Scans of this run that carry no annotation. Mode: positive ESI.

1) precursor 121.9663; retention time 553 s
Main peaks (20-100%): [121.9662]
Other peaks (0-20%): [82.0649 83.0599 94.0759 95.0658 103.9629]

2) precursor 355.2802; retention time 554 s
Main peaks (20-100%): [355.2808]
Other peaks (0-20%): [81.0678 109.0643 137.0511 140.1543 141.0899 158.9628 188.9034 204.0600 209.1138 218.9156 220.0948 221.1119 226.9479 233.0303 238.9132 240.1101 256.1079 279.7741 283.2583 310.8373 313.1836 337.0002 341.2089 353.1656 353.1930 353.2419 353.2642]

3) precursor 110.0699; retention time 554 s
Main peaks (20-100%): [97.0093 110.0716]
Other peaks (0-20%): [94.0279 106.0118]

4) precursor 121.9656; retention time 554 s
Main peaks (20-100%): [121.9660]
Other peaks (0-20%): [80.9427 95.0668 120.0829]

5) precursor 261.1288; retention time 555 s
Main peaks (20-100%): [261.1306]
Other peaks (0-20%): [90.9761 118.0732 126.0264 147.9902 156.9422 178.0940 201.1329 203.1548 205.8533 216.0942 216.1392 243.1142 245.1023 259.1173 259.1366]

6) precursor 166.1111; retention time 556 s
Main peaks (20-100%): [124.0861]
Other peaks (0-20%): [83.0621 84.0460 108.0630 109.0795 120.0779 123.0790 123.0938 124.0441 124.1557 125.0797 125.9902 126.0750 126.0979 136.0892 147.0981 148.0859 149.0520 149.0800 150.0689 150.9892]

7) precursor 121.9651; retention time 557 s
Main peaks (20-100%): [121.9653]
Other peaks (0-20%): [103.9532]

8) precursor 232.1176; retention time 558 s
Main peaks (20-100%): [80.9469 81.0763 85.0760 104.0093 123.0688 126.1010 135.9706 138.1171 147.0602 148.0888 149.0835 174.0510 175.1075 176.0944 184.8881 186.8851 189.1187 190.0636 190.0904 190.1131 191.1239 204.1473 208.9143 209.9123 214.1130 215.1136]

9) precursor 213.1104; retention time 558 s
Main peaks (20-100%): [213.1111]
Other peaks (0-20%): [123.0783 150.0636 198.0776]

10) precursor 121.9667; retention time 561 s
Main peaks (20-100%): [121.9659]
Other peaks (0-20%): [80.9391]

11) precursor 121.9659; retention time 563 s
Main peaks (20-100%): [121.9652]
Other peaks (0-20%): [80.9414]

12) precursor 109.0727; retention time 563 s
Main peaks (20-100%): [82.0644]

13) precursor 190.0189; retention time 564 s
Main peaks (20-100%): [87.9790 104.0081 105.0020 107.0648 121.0862 130.0168 131.0282 147.0070 147.0949 148.0152 148.0878 149.0724 172.0852 190.0222]
Other peaks (0-20%): [165.9841 175.0939]

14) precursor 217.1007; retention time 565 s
Main peaks (20-100%): [217.1039]
Other peaks (0-20%): [80.9468 82.9451 90.9727 108.0589 119.0533 147.0926 148.0882 158.0787 159.0652 161.0060 161.8391 173.0533 176.1036 177.1202 188.1057 201.1115]

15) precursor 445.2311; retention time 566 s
Main peaks (20-100%): [443.3347 445.2373]
Other peaks (0-20%): [123.0897 126.0291 139.1006 143.1080 147.0092 154.0882 157.9066 158.9618 177.0068 181.0853 226.9418 243.9219 263.9673 289.1317 315.0967 321.1605 333.1088 347.1918 375.1407 381.2262 399.2363 400.2321 428.0937 442.3644 443.1838 443.2261]

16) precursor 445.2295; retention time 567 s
Main peaks (20-100%): [443.3349 445.2333]
Other peaks (0-20%): [115.0773 122.0357 123.0436 184.0529 193.9961 196.9639 237.1112 242.9226 243.9288 263.1629 312.0926 313.1597 314.1458 315.0960 339.2481 342.3274 369.1747 389.1668 390.1850 399.2277 399.9328 429.3533 442.3296 443.1906 443.2439 443.4338]

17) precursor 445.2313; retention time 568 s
Main peaks (20-100%): [443.3340 445.2360]
Other peaks (0-20%): [162.9991 165.1262 172.0615 177.0175 181.0816 219.0089 259.0338 263.9406 274.8704 278.0420 298.0293 313.1274 315.0583 315.0974 316.1040 376.9437 378.1773 384.2314 389.1711 399.2311 401.1943 429.2827 442.3665 442.7438 443.2220 443.2996]

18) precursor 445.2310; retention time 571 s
Main peaks (20-100%): [443.3322 445.2349]
Other peaks (0-20%): [90.9774 101.0720 123.0410 125.0919 139.0634 140.0716 158.9679 176.8531 177.0250 190.0182 225.0696 226.9489 228.0387 252.1271 259.0354 269.1097 315.0955 317.1649 329.1528 333.1119 382.1414 389.1724 399.2278 399.9261 443.1674 443.2199]

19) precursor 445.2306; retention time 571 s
Main peaks (20-100%): [259.0354 315.1022 399.2244 443.2323 443.3340]
Other peaks (0-20%): [123.0457 167.0548 168.0130 197.0797 239.1282 248.9654 255.1565 260.0383 311.1528 311.2929 324.1896 331.9482 333.1068 341.1992 343.1378 377.0273 385.2749 387.3016 389.1655 389.2982 390.1664 442.3268 443.1608]

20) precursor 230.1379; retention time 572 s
Main peaks (20-100%): [148.0849 149.0747 230.1392]
Other peaks (0-20%): [90.9751 124.0794 126.0930 147.0922 155.9713 158.0885 173.0697 173.1208 184.8894 184.9794 185.8850 189.1118 190.1069 191.0791 201.0842 220.9448]

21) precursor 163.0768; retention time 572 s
Main peaks (20-100%): [83.0632 105.0406 106.0362 117.9830 121.0551 124.0803 133.0785 135.0049 136.0870 148.0869]

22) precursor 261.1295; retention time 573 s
Main peaks (20-100%): [90.9753 261.1288]
Other peaks (0-20%): [104.0107 126.0259 131.0695 137.1044 148.0954 149.1105 161.1028 162.1412 164.1079 184.0437 188.0834 190.0718 210.8797 219.0871 222.1043]

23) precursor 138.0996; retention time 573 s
Main peaks (20-100%): [138.1008]
Other peaks (0-20%): [80.9492 97.0767 110.0671 121.0771 122.0820 123.0900]

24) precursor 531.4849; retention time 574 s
Main peaks (20-100%): [531.4872]
Other peaks (0-20%): [90.9775 118.1175 158.9681 190.0215 192.0217 195.9680 226.9106 226.9507 235.9623 258.9520 269.1386 294.7770 307.8976 321.0859 338.0651 340.8859 359.9293 365.1688 368.9422 372.1588 393.0291 404.2053 413.3248 427.2613 486.3245 529.3179 529.3723]

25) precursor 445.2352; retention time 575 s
Main peaks (20-100%): [443.3328 445.2327]
Other peaks (0-20%): [80.9472 87.9757 101.0686 103.0740 128.9537 175.0667 179.0704 213.9762 216.9229 220.0044 231.0354 243.9451 255.0520 255.1194 259.0361 259.0959 305.1291 338.3793 341.1979 353.1925 359.7459 385.1036 389.1704 399.2423 443.2259 443.2726]

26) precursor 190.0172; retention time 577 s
Main peaks (20-100%): [87.9773 104.0025 104.0418 105.0026 107.0584 110.0586 121.9714 125.0701 130.0235 132.0703 133.0808 147.0955 149.0721 163.1199 164.0890 164.1241 165.9642 172.0842 174.1037 176.1031]

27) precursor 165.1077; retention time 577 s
Main peaks (20-100%): [124.0859 125.0805 148.0853]
Other peaks (0-20%): [81.0408 82.0639 83.0636 84.0440 96.9060 120.0808 123.0736 131.0719 149.0676 149.0897 163.0984]

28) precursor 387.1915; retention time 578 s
Main peaks (20-100%): [385.2969 387.1953]
Other peaks (0-20%): [105.0054 152.0034 164.0784 169.0305 170.0153 184.9837 190.7954 191.0062 195.0824 195.9654 202.8496 216.9423 217.9237 218.9215 234.0115 247.9902 252.9755 256.1188 261.1158 283.1468 316.9573 341.1672 355.2337 358.0624 385.1496 385.2531]

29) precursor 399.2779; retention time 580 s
Main peaks (20-100%): [78.9759 80.9463 125.0236 132.9881 148.0093 153.0499 168.0331 175.9543 226.9522 233.0206 234.0218 261.1047 264.9539 268.1204 294.0956 330.9909 332.9769 333.1331 337.1017 338.1062 339.2170 341.1381 349.9366 353.1183 379.3176 397.1206 397.1781 397.2982]

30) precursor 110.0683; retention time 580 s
Main peaks (20-100%): [110.0713]
Other peaks (0-20%): [82.9384 97.0101]

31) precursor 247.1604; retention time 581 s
Main peaks (20-100%): [124.0863]
Other peaks (0-20%): [80.9468 108.0635 125.0894 131.0526 146.0123 147.9795 148.0874 149.0594 150.0791 159.1069 163.0802 164.9918 165.1154 166.1052 175.0913 189.1098 190.1025 203.0791 204.9551 206.1407 207.1177 207.1362 213.0091 245.1539 245.1862 247.1643]

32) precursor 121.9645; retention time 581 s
Main peaks (20-100%): [121.9660]
Other peaks (0-20%): [93.0441]

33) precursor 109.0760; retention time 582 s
Main peaks (20-100%): [109.0762]
Other peaks (0-20%): [93.0479]

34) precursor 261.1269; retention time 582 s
Main peaks (20-100%): [90.9785 261.1302]
Other peaks (0-20%): [90.9562 124.0861 125.0326 126.0248 144.0889 148.0045 148.0507 151.8689 162.0958 164.1056 191.1036 202.0906 204.0765 214.0529 215.0644 218.1375 220.0616 245.1220]

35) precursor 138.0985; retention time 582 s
Main peaks (20-100%): [138.1021]
Other peaks (0-20%): [95.0611]

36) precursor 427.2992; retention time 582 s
Main peaks (20-100%): [427.3026]
Other peaks (0-20%): [90.9767 104.0073 115.0775 148.0066 165.0866 195.0959 195.9714 197.0782 226.9473 234.1231 236.1377 239.0858 244.0151 248.9933 252.8748 253.1438 255.1180 258.0864 277.1453 290.9696 304.0139 311.2898 329.2434 362.9230 425.1645 425.2026 425.2935]

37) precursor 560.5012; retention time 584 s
Main peaks (20-100%): [560.5003]
Other peaks (0-20%): [87.0448 144.0854 158.9625 169.1324 195.9695 226.9513 238.1259 293.9012 295.8828 296.8936 310.3078 313.1462 313.1941 323.0788 337.1005 339.1126 369.1952 388.1969 399.2403 412.2774 429.3027 457.2821 475.4320 513.3448 515.3139 557.2994 557.3791]

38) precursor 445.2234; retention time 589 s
Main peaks (20-100%): [195.9711 226.9545 263.9544 315.1014 331.9502 389.1705 399.2314 443.2225 443.3367]
Other peaks (0-20%): [88.0464 100.1112 101.0628 111.9932 118.0870 132.9811 170.0276 179.0623 184.8827 213.0138 264.8039 307.1483 317.1015 330.0952 331.8746 345.1841 378.9748 390.1752 425.2470]

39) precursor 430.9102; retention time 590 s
Main peaks (20-100%): [90.9752 158.9659 226.9502 428.3069 429.2790]
Other peaks (0-20%): [114.0639 132.9817 162.9989 165.1324 189.0230 190.0130 194.8021 211.9867 227.9546 271.1056 271.1267 294.9361 296.0092 297.1076 309.2873 315.1883 362.8875 365.1323 387.9788 428.2213 429.2010 429.3205 429.3712]

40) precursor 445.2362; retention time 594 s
Main peaks (20-100%): [443.2953 443.3364 445.2335]
Other peaks (0-20%): [85.0608 101.0743 139.0757 148.0165 153.0959 158.9535 175.0307 179.0663 195.9718 213.9567 226.9602 233.0228 259.0328 263.9539 287.1104 306.9482 313.1868 315.0951 316.1027 331.9416 375.2422 399.2210 428.9853 443.2301 443.4662]

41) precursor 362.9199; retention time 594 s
Main peaks (20-100%): [90.9764 158.9648 226.9519 243.0985]
Other peaks (0-20%): [105.0356 126.0271 152.0728 153.0902 163.0679 193.0835 213.9076 223.1019 235.9658 237.1516 258.9444 259.0872 276.1085 293.0632 293.1438 293.9803 305.1751 316.1426 323.0254 328.0834 360.1957 360.6779 361.1477 361.2477]

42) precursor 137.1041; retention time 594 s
Main peaks (20-100%): [137.1072]
Other peaks (0-20%): [95.0601 110.0712]

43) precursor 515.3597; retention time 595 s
Main peaks (20-100%): [515.3540]
Other peaks (0-20%): [83.0890 101.0642 131.1634 133.0845 158.9692 161.0206 184.8879 190.0145 226.9552 237.1096 245.0000 263.9547 270.9753 331.9527 335.0042 337.1100 338.1184 350.1297 365.1120 365.2230 375.3364 399.9311 400.9018 409.1511 446.1767 513.2798 513.6691]

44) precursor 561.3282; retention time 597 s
Main peaks (20-100%): [559.3775 559.5154 561.3262]
Other peaks (0-20%): [83.0522 90.9722 145.0241 158.9639 170.0334 195.9756 200.9514 226.9466 258.0046 259.1270 268.9633 310.9844 326.8854 326.9558 333.9135 362.9323 382.9536 431.9386 436.9389 445.2308 494.9280 495.1550 515.3257 559.2186 559.2748]

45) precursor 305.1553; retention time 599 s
Main peaks (20-100%): [170.0324 305.1560]
Other peaks (0-20%): [80.0482 87.9786 90.9804 91.0577 113.0609 118.9511 147.0109 147.0376 155.9630 167.0660 168.0328 169.0310 175.0424 190.0227 209.1454 213.1245 217.0495 236.9880 239.0762 247.0835 258.0015 258.9979 269.1659 287.1042 303.1372 303.1925]

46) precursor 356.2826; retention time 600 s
Main peaks (20-100%): [281.0980 356.2824]
Other peaks (0-20%): [89.0606 91.0556 111.0060 111.0770 143.0883 145.9315 147.1150 148.0849 152.0080 158.9620 163.0770 181.0822 195.1375 218.1397 218.9381 244.1644 262.1272 269.1147 283.1676 286.0975 289.2197 290.0942 296.9821 298.0684 354.2274 354.2793]

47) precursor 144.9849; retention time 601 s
Main peaks (20-100%): [121.9658 144.9820]
Other peaks (0-20%): [123.9644 131.9621]

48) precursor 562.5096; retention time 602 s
Main peaks (20-100%): [226.9513 283.0038 559.3696 559.5118 560.3923 560.5175]
Other peaks (0-20%): [111.0820 133.0893 134.1037 147.0119 153.0503 184.8869 209.0730 220.9481 245.1075 249.1425 291.1016 295.8924 296.8591 303.9481 312.0967 327.2214 338.1128 362.9163 435.1978 515.3151 518.0539 559.7984]

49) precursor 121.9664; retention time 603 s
Main peaks (20-100%): [121.9665]
Other peaks (0-20%): [83.0595 95.0572 108.9476]

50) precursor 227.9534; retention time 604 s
Main peaks (20-100%): [90.9768 158.9641]
Other peaks (0-20%): [147.0669 148.0842 182.0981 187.1100 188.9071 200.1251 206.0137 214.1593]

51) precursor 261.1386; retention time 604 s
Main peaks (20-100%): [90.9768 91.9793 122.0637 125.0358 126.0278 136.0842 152.0833 158.9604 163.0975 164.1180 174.0974 192.0068 200.0867 202.0780 202.0998 218.1047 227.0575 230.1144 259.0906 259.1597]

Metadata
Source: Homo sapiens
MS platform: impact
Clinical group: healthy
Material: feces
Extract: ethanol-water (9:1)
Time: day 18
Method: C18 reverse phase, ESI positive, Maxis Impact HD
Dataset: Malawi Legume Study
Keywords: Stool, metabolomics
Repository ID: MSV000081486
